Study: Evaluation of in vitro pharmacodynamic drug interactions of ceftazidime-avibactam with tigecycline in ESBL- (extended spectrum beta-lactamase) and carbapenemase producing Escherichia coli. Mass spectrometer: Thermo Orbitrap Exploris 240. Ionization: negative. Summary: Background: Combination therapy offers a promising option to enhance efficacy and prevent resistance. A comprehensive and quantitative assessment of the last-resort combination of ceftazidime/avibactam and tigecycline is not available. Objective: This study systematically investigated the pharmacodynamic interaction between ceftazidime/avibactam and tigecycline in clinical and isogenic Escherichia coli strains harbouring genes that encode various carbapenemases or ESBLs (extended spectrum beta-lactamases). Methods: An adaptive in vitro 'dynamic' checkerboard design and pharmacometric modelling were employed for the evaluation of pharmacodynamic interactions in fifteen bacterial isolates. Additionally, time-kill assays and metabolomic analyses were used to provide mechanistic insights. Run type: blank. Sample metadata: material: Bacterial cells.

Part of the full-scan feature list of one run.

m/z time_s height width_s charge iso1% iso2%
73.0296 128 9.9e5 3 - - -
136.8634 128 1.1e5 7 - - -
183.8983 128 3.0e4 14 - - -
141.0171 129 1.3e6 7 - - -
194.8559 129 4.5e4 24 - - -
146.9661 129 7.6e5 9 - - -
156.9911 130 3.0e5 4 - - -
124.9916 130 5.9e4 4 - - -
203.9397 130 3.3e4 4 - - -
145.0522 131 8.2e4 2 - - -
107.0365 131 7.3e4 2 - - -
132.0569 131 7.1e4 2 - - -
107.0446 131 6.9e4 3 - - -
171.0680 131 5.4e4 3 - - -
163.0628 131 4.4e4 3 - - -
159.0678 131 4.4e4 2 - - -
130.0413 131 4.1e4 3 - - -
148.0519 131 3.6e4 4 - - -
186.0788 131 3.6e4 4 - - -
123.0566 131 3.3e4 5 - - -
131.0365 131 3.3e4 6 - - -
105.0460 131 3.0e4 4 - - -
134.0361 131 2.7e4 3 - - -
121.0522 131 2.6e4 7 - - -
138.0675 131 2.6e4 2 - - -
248.0803 132 9.6e4 14 - - -
61.0181 132 1.9e6 4 - - -
497.1677 132 5.7e4 13 1 27 -
172.8322 132 3.6e4 77 - - -
250.9818 134 2.7e4 77 - - -
141.0171 134 1.4e6 5 - - -
65.0146 134 3.5e5 11 - - -
121.9442 136 3.3e4 166 - - -
136.8634 137 1.1e5 6 - - -
132.8680 137 4.2e5 12 - - -
60.0180 137 8.0e4 4 - - -
141.0171 139 1.3e6 6 - - -
141.0171 139 1.3e6 5 - - -
136.8634 139 1.0e5 4 - - -
355.1880 139 3.4e4 181 - - -
